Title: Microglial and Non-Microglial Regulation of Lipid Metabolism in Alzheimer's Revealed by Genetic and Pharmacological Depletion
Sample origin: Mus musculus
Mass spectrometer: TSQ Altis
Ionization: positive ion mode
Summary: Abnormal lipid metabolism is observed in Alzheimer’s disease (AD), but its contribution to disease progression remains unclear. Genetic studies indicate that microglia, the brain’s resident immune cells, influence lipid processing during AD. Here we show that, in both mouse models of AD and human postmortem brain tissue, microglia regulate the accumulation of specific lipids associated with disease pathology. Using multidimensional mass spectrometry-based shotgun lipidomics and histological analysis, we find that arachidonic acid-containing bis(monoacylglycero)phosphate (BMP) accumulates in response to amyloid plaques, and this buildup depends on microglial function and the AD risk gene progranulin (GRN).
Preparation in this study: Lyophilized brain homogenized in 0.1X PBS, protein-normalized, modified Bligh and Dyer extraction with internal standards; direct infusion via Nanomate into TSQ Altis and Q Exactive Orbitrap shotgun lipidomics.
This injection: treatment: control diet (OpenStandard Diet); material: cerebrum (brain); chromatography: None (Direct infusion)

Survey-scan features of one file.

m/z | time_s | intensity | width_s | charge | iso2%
956.6 | 409 | 2.6e5 | 13 | - | -
651.8 | 410 | 4.6e5 | 4 | - | -
876.5 | 410 | 3.7e5 | 34 | 1 | -
636.9 | 410 | 2.9e5 | 9 | - | -
680.4 | 410 | 1.0e7 | 99 | - | -
878.7 | 410 | 4.2e5 | 10 | - | -
877.7 | 410 | 4.0e5 | 5 | - | -
898.4 | 410 | 3.0e5 | 6 | - | -
927.3 | 410 | 2.7e5 | 21 | - | -
707.1 | 410 | 2.5e5 | 11 | - | -
845.2 | 411 | 2.7e5 | 6 | - | -
845.7 | 412 | 6.3e5 | 10 | - | -
720.9 | 412 | 2.6e5 | 9 | - | -
828.9 | 413 | 2.9e5 | 7 | - | -
723.7 | 414 | 8.6e5 | 10 | 1 | -
710.9 | 415 | 3.2e5 | 3 | - | -
627.1 | 415 | 2.6e5 | 4 | - | -
601.5 | 415 | 2.5e5 | 13 | - | -
914.2 | 417 | 2.8e5 | 6 | - | -
631.7 | 418 | 3.5e5 | 7 | - | -
